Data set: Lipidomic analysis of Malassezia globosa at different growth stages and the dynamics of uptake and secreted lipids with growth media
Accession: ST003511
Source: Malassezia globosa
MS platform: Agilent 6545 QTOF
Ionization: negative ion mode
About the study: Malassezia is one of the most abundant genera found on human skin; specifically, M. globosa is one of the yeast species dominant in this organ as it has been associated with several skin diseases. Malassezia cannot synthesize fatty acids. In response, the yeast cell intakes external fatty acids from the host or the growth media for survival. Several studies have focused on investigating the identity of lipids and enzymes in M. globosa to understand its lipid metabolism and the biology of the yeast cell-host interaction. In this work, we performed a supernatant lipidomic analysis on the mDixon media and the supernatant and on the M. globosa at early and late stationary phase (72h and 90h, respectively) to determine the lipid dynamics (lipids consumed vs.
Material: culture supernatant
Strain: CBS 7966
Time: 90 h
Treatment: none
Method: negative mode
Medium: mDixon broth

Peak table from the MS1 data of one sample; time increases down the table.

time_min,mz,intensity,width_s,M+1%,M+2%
17.02,116.025,9.8e2,10,-,-
17.04,104.021,1.1e3,2,-,-
17.07,206.014,1.1e3,9,-,-
17.07,530.321,2.3e3,104,-,-
17.07,104.001,1.6e3,7,-,-
17.09,559.329,1.7e3,58,-,-
17.09,201.056,9.9e2,13,-,-
17.10,206.013,1.2e3,4,-,-
17.12,246.064,1.0e3,5,-,-
17.12,113.003,2.2e3,15,-,-
17.13,527.449,9.6e2,7,-,-
17.14,313.079,9.4e2,22,-,-
17.16,129.000,1.5e3,7,-,-
17.18,247.022,1.1e3,3,-,-
17.21,172.830,1.4e3,4,-,-
17.21,501.306,9.7e2,2,-,-
17.22,474.312,1.2e3,7,-,-
17.22,561.328,1.1e3,5,-,-
17.22,189.022,1.1e3,4,-,-
17.22,148.008,1.4e3,2,-,-
17.23,249.022,1.8e3,2,-,-
17.24,219.029,1.5e3,8,-,-
17.26,142.925,1.8e3,2,-,-
17.27,461.328,1.1e3,5,-,-
17.29,235.023,1.4e3,10,-,-
17.30,246.065,1.1e3,25,-,-
17.31,556.372,1.1e3,5,-,-
17.32,161.005,1.0e3,9,-,-
17.32,557.368,1.2e3,7,36,-
17.33,132.013,2.6e3,2,-,-
17.33,129.004,1.2e3,4,-,-
17.34,128.999,1.3e3,6,-,-
17.34,218.928,1.9e3,24,-,-
17.37,134.895,1.1e3,7,-,-
17.38,218.032,1.3e3,5,-,-
17.38,109.041,1.1e3,3,-,-
17.38,461.329,1.1e3,2,-,-
17.38,119.025,1.0e3,2,-,-
17.38,116.026,9.5e2,6,-,-
17.39,265.149,1.1e3,6,-,-
17.39,132.867,1.5e3,5,-,-
17.39,255.234,1.1e3,14,-,-
17.40,418.326,1.3e3,3,-,-
17.40,206.014,1.6e3,4,-,-
17.42,116.928,1.6e3,2,-,-
17.44,109.041,9.5e2,9,-,-
17.45,231.013,1.1e3,13,-,-
17.46,247.061,1.6e3,4,-,-
17.47,246.026,1.2e3,8,-,-
17.47,134.865,1.1e3,3,-,-
17.48,182.988,1.5e3,2,-,-
17.48,173.010,1.1e3,9,-,-
17.48,220.028,1.2e3,4,-,-
17.50,335.013,1.2e3,17,-,-
17.50,247.024,1.3e3,4,-,-
17.52,175.021,1.2e3,13,-,-
17.53,558.332,1.6e3,23,-,-
17.53,429.286,9.4e2,3,-,-
17.53,105.018,1.1e3,5,-,-
17.54,159.021,9.5e2,8,-,-
17.54,461.331,1.1e3,4,-,-
17.54,560.330,1.1e3,10,-,-
17.55,505.319,1.0e3,17,-,-
17.55,544.330,9.8e2,5,-,-
17.56,462.319,1.1e3,4,-,-
17.57,207.011,1.4e3,3,-,-
17.57,475.307,1.2e3,3,-,-
17.58,517.322,2.0e3,11,-,-
17.58,220.027,1.1e3,3,-,-
17.60,156.014,2.0e3,4,-,-
17.61,165.041,2.5e3,6,-,-
17.61,149.006,1.6e3,3,-,-
17.61,134.895,9.9e2,10,-,-
17.62,503.322,1.1e3,11,-,-
17.62,460.315,2.2e3,30,-,-
17.63,513.328,2.0e3,10,-,-
17.63,1391.319,1.3e3,5,-,-
17.63,239.060,2.1e3,5,-,-
17.63,313.080,1.6e3,4,-,-
17.64,637.592,1.0e3,10,-,-
17.64,415.318,1.2e3,6,-,-
17.64,218.052,1.1e3,9,-,-
17.65,128.999,1.3e3,10,-,-
17.69,201.055,1.1e3,6,-,-
17.70,177.001,1.4e3,4,-,-
17.70,223.028,1.4e3,11,-,-
17.72,191.016,1.8e3,4,-,-
17.72,558.313,9.8e2,2,-,-
17.73,337.207,2.1e3,2,-,-
17.73,471.382,1.5e3,12,-,-
17.74,149.008,1.3e3,2,-,-
17.74,232.013,1.5e3,7,-,-
17.74,501.306,1.2e3,8,-,-
17.74,713.623,1.1e3,5,-,-
17.75,161.005,1.3e3,2,-,-
17.75,457.297,1.1e3,3,-,-
17.75,559.309,1.0e3,5,-,-
17.76,201.023,1.0e3,3,-,-
17.76,326.189,9.7e2,8,-,-
17.78,309.175,9.6e2,28,-,-
17.78,201.021,9.4e2,6,-,-
17.78,133.010,2.1e3,4,-,-
17.82,145.049,1.6e3,2,-,-
17.82,231.012,9.7e2,3,-,-
17.83,123.902,1.0e3,6,-,-
17.83,162.007,9.7e2,3,-,-
17.85,128.002,1.1e3,9,-,-
17.86,559.329,1.5e3,54,-,-
17.86,219.029,1.2e3,4,-,-
17.87,1301.304,1.4e3,5,-,-
17.88,176.020,1.4e3,3,-,-
17.89,186.957,1.1e3,7,-,-
17.89,163.003,1.1e3,5,-,-
17.90,1302.303,1.4e3,6,89,-
17.90,501.326,9.6e2,5,-,-
17.91,156.014,1.2e3,6,-,-
17.92,168.836,1.1e3,5,-,-
17.94,1271.253,1.3e3,3,81,81
17.95,461.331,1.3e3,16,50,-
17.95,234.026,1.3e3,6,-,-
17.98,443.319,9.5e2,4,-,-
17.99,490.318,1.1e3,4,-,-
18.00,247.062,1.1e3,5,-,-
18.00,428.308,1.1e3,7,-,-
18.01,248.025,1.4e3,12,-,-
18.01,201.022,1.3e3,12,-,-
18.01,246.065,9.6e2,15,-,-
18.05,472.384,9.8e2,2,-,-
18.06,247.024,1.2e3,12,-,-
18.07,134.894,1.3e3,2,-,-
18.07,445.315,1.1e3,3,-,-
18.07,326.186,1.1e3,2,-,-
18.07,416.324,9.9e2,7,-,-
18.08,461.331,1.2e3,3,-,-
18.08,136.862,1.1e3,2,-,-
18.08,413.310,9.5e2,2,-,-
18.08,118.000,9.4e2,12,-,-
18.09,490.312,1.2e3,3,-,-
18.09,501.306,1.3e3,9,-,-
18.09,529.465,1.1e3,5,-,-
18.09,160.009,9.6e2,19,-,-
18.10,132.868,1.2e3,4,-,-
18.11,189.023,1.2e3,7,-,-
18.11,102.005,9.9e2,3,-,-
18.11,684.549,1.7e3,6,-,-
18.12,783.547,2.0e3,5,-,-
18.12,429.283,1.4e3,4,-,-
18.14,105.017,1.2e3,2,-,-
18.14,458.318,1.1e3,7,-,-
18.14,490.313,1.1e3,3,-,-
18.14,798.547,9.8e2,2,-,-
18.14,784.547,9.7e2,7,-,-
18.14,129.003,9.5e2,4,-,-
18.15,782.549,1.4e3,4,-,-
18.15,729.536,1.0e3,7,58,-
18.16,193.011,1.0e3,4,-,-
18.17,143.901,2.8e3,25,-,-
18.17,104.001,1.4e3,3,-,-
18.20,501.326,1.2e3,10,-,-
18.20,217.013,1.0e3,4,-,-
18.20,501.307,1.1e3,19,-,-
18.20,162.007,1.0e3,3,-,-
18.21,248.025,1.5e3,5,-,-
18.21,340.205,1.2e3,2,-,-
18.21,220.027,9.7e2,7,-,-
18.23,147.009,1.9e3,8,-,-
18.23,490.320,9.9e2,5,-,-
18.24,112.007,1.6e3,2,-,-
18.24,503.322,1.1e3,21,-,-
18.25,1011.874,2.5e3,7,89,53
18.25,154.984,9.4e2,2,-,-
18.27,429.303,1.7e3,20,-,-
18.27,116.929,1.4e3,5,-,-
18.27,326.189,1.2e3,2,-,-
18.27,233.030,1.1e3,5,-,-
18.28,248.971,1.4e3,26,-,-
18.28,247.061,1.0e3,9,-,-
18.29,490.314,1.4e3,11,-,-
18.29,248.026,1.0e3,2,-,-
18.30,193.011,1.0e3,7,-,-
18.33,172.830,1.1e3,2,-,-
18.33,443.320,9.8e2,7,-,-
18.34,265.149,1.7e3,5,-,-
18.35,234.027,1.2e3,4,-,-
18.35,474.312,9.9e2,2,-,-
18.35,429.285,9.6e2,6,-,-
18.35,246.029,9.4e2,3,-,-
18.35,104.997,2.7e3,27,-,-
18.35,1027.867,1.0e3,5,-,-
18.36,201.056,9.9e2,9,-,-
18.36,284.269,1.1e3,5,-,-
18.36,502.324,1.0e3,16,-,-
18.36,129.001,9.5e2,7,-,-
18.39,139.007,1.7e3,8,-,-
18.40,249.021,1.3e3,4,-,-
18.40,461.330,1.1e3,4,-,-
18.41,205.051,9.8e2,4,-,-
18.41,532.319,1.5e3,21,-,-
18.42,246.065,1.2e3,3,-,-
18.43,116.929,1.8e3,4,-,-
18.44,219.029,1.1e3,4,-,-
18.45,177.002,1.3e3,6,-,-
18.46,1463.339,1.1e3,6,135,-
18.46,105.017,1.5e3,4,-,-
18.47,239.060,2.6e3,6,-,-
18.47,313.079,1.6e3,3,34,-
18.48,116.025,9.8e2,3,-,-
18.49,223.028,2.1e3,6,-,-
18.49,1465.338,1.5e3,5,88,69
18.50,462.314,1.4e3,18,-,-
18.51,560.330,1.1e3,3,-,-
18.52,475.310,1.0e3,6,-,-
18.54,161.004,9.9e2,3,-,-
18.54,116.928,1.4e3,8,-,-
18.54,429.285,1.1e3,12,-,-
18.55,557.334,1.0e3,14,-,-
18.56,142.925,1.4e3,4,-,-
18.56,513.329,1.8e3,10,-,-
18.57,148.008,1.2e3,9,-,-
18.57,501.318,1.1e3,7,-,-
18.58,207.011,1.1e3,3,-,-
18.60,415.322,1.3e3,20,-,-
18.60,218.053,1.0e3,18,-,-
18.60,177.016,9.5e2,4,-,-
18.61,461.329,1.0e3,4,-,-
18.62,472.314,1.3e3,9,-,-
18.63,128.999,1.5e3,6,-,-
18.63,335.013,1.2e3,6,-,-
18.63,247.023,9.5e2,5,-,-
18.64,503.322,1.2e3,10,-,-
18.64,134.865,1.2e3,2,-,-
18.64,529.323,1.2e3,8,-,-
18.65,190.019,1.6e3,2,-,-
18.65,262.038,1.0e3,3,-,-
18.66,104.001,1.3e3,7,-,-
18.66,161.004,9.6e2,16,-,-
18.66,490.317,1.0e3,15,-,-
18.66,529.464,9.5e2,2,-,-
18.70,517.320,1.5e3,4,-,-
18.71,105.017,1.0e3,11,-,-
18.74,219.027,1.7e3,8,-,-
18.74,490.322,1.1e3,8,-,-
18.76,232.013,1.4e3,10,-,-
18.76,857.726,1.1e3,11,54,-
18.78,248.971,1.2e3,7,-,-
18.79,1376.322,1.8e3,4,104,77
18.79,265.148,1.1e3,3,-,-
18.79,593.132,1.0e3,9,-,-
18.79,457.300,1.2e3,9,-,-
18.80,204.996,1.1e3,4,-,-
18.80,415.309,1.0e3,3,-,-
18.80,233.009,1.9e3,5,-,-
18.80,543.318,1.1e3,8,-,-
18.81,1375.322,1.8e3,5,-,-
18.81,312.173,1.5e3,2,-,-
18.81,216.015,1.1e3,2,-,-
18.82,134.894,1.2e3,10,-,-
18.82,713.623,9.8e2,6,-,-
18.84,297.154,1.0e3,7,-,-
18.84,415.321,1.5e3,25,-,-
18.85,118.996,1.5e3,2,-,-
18.85,381.233,1.1e3,11,-,-
18.85,173.009,9.4e2,6,-,-
18.86,104.997,2.1e3,6,-,-
18.86,1233.280,1.2e3,4,-,-
18.87,1345.273,1.6e3,5,102,96
18.89,501.308,1.2e3,3,-,-
18.89,297.047,9.8e2,10,-,-
18.91,118.001,9.8e2,8,-,-
18.91,457.305,9.4e2,5,-,-
18.91,1013.880,1.0e3,7,-,-
18.94,148.008,1.1e3,9,-,-
18.96,462.314,1.2e3,7,-,-
18.97,149.005,1.4e3,5,-,-
18.97,460.332,1.0e3,10,-,-
18.98,472.315,1.2e3,3,-,-
19.00,490.316,9.9e2,4,-,-
19.00,825.624,9.7e2,3,-,-
19.02,399.313,1.0e3,4,-,-
19.03,190.019,1.8e3,11,-,-
19.03,149.004,1.5e3,4,-,-
19.04,182.988,9.7e2,3,-,-
19.06,175.021,1.1e3,10,-,-
19.06,1218.137,1.0e3,5,109,63
19.06,517.320,2.0e3,4,-,-
19.07,453.293,1.0e3,8,-,-
19.08,146.012,1.5e3,6,-,-
19.08,558.332,1.2e3,7,-,-
19.11,957.968,9.4e2,4,-,-
19.15,680.623,1.5e3,5,-,-
19.16,218.929,1.8e3,4,-,-
19.16,532.327,9.7e2,3,-,-
19.17,105.018,1.4e3,2,-,-
19.17,221.025,1.1e3,2,-,-
19.17,102.005,1.0e3,3,-,-
19.17,490.315,1.0e3,15,-,-
19.18,163.003,1.3e3,2,-,-
19.18,459.316,1.6e3,46,-,-
19.20,1310.125,1.2e3,6,98,55
19.20,175.021,1.2e3,6,-,-
19.20,177.002,9.8e2,6,-,-
19.21,157.014,2.1e3,15,-,-
19.22,162.007,9.7e2,12,-,-
19.23,313.079,1.8e3,5,34,-
19.23,148.008,9.9e2,4,-,-
19.23,223.028,2.6e3,7,-,-
19.23,1539.357,1.1e3,5,89,74
19.23,172.830,9.4e2,19,-,-
19.25,240.061,9.6e2,7,-,-
19.25,165.041,2.3e3,8,-,-
19.26,104.997,2.3e3,5,-,-
19.26,201.023,1.3e3,6,-,-
19.26,102.005,1.1e3,8,-,-
19.26,173.007,9.5e2,12,-,-
19.27,234.026,1.2e3,8,-,-
19.29,175.003,2.6e3,31,-,-
19.30,206.014,1.3e3,3,-,-
19.31,132.923,2.5e3,5,-,-
19.33,255.234,1.2e3,4,-,-
19.35,132.013,1.9e3,5,-,-
19.35,142.925,1.1e3,7,-,-
19.35,249.021,1.1e3,4,-,-
19.35,490.319,1.1e3,13,-,-
19.36,204.018,2.3e3,19,-,-
19.37,461.330,1.4e3,17,30,-
19.37,458.318,1.1e3,4,-,-
19.40,1159.167,1.3e3,4,87,-
19.41,557.369,9.4e2,31,-,-
19.41,128.002,1.3e3,7,-,-
19.42,203.016,2.3e3,16,-,-
19.42,1157.170,1.3e3,7,-,-
19.42,235.023,1.1e3,20,-,-
19.43,219.028,1.2e3,11,-,-
19.43,501.308,1.2e3,11,-,-
19.43,247.062,1.0e3,9,-,-
19.44,170.832,1.1e3,2,-,-
19.45,128.997,2.2e3,2,-,-
19.46,218.053,1.0e3,15,-,-
19.47,558.333,1.2e3,22,-,-
19.47,207.010,1.2e3,7,-,-
19.48,714.581,2.0e3,7,-,-
19.48,248.971,1.5e3,2,-,-
19.49,712.581,1.4e3,4,-,-
19.49,216.016,1.0e3,5,-,-
19.50,175.874,1.1e3,3,-,-
19.51,501.324,1.2e3,4,-,-
19.51,782.568,2.7e3,6,-,-
19.51,1158.169,1.2e3,6,-,-
19.51,825.629,1.0e3,9,-,-
19.51,109.041,9.4e2,5,-,-
19.52,811.578,1.4e3,4,-,-
19.52,757.566,9.5e2,5,-,-
19.53,191.016,1.6e3,6,-,-
19.53,220.027,9.6e2,9,-,-
19.53,517.322,1.8e3,9,30,-
19.54,206.014,9.5e2,9,-,-
19.54,118.000,1.1e3,7,-,-
19.56,139.007,1.5e3,11,-,-
19.56,418.326,1.1e3,10,-,-
19.56,490.315,1.1e3,12,-,-
19.56,747.619,1.0e3,4,-,-
19.57,192.015,9.8e2,12,-,-
19.57,462.314,1.2e3,9,-,-
19.58,415.317,1.3e3,2,-,-
19.58,513.329,1.4e3,31,-,-
19.58,175.020,1.4e3,4,-,-
19.58,335.013,1.3e3,4,-,-
19.58,503.322,1.1e3,11,-,-
19.58,461.332,1.1e3,3,-,-
19.59,429.303,1.8e3,7,-,-
19.59,529.322,1.1e3,9,-,-
19.60,186.956,1.1e3,2,-,-
19.61,201.056,9.5e2,4,-,-
19.62,129.021,1.5e3,4,-,-
19.62,428.308,9.5e2,6,-,-
19.62,805.986,9.7e2,3,-,-
19.63,162.007,1.1e3,11,-,-
19.68,203.018,1.1e3,3,-,-
19.68,118.997,1.7e3,3,-,-
19.69,1305.296,1.2e3,5,-,-
19.69,447.315,1.0e3,13,-,-
19.69,1420.292,2.1e3,7,108,-
19.69,1423.288,1.1e3,6,-,-
19.69,1309.296,9.6e2,6,-,-
19.70,713.622,1.1e3,12,-,-
19.71,1306.298,1.1e3,7,121,-
19.71,204.000,1.1e3,6,-,-
19.71,297.048,1.1e3,6,-,-
19.72,1419.292,2.1e3,6,-,-
19.72,1422.292,1.5e3,5,-,-
19.72,145.049,1.3e3,2,-,-
19.72,543.318,1.1e3,19,-,-
19.73,187.004,2.5e3,7,-,-
19.73,1308.298,1.1e3,5,-,-
19.73,204.997,1.4e3,5,-,-
19.74,186.007,1.7e3,7,-,-
19.74,291.052,1.0e3,5,-,-
19.74,232.013,1.7e3,7,-,-
19.74,542.321,1.0e3,9,-,-
19.76,265.149,1.4e3,9,-,-
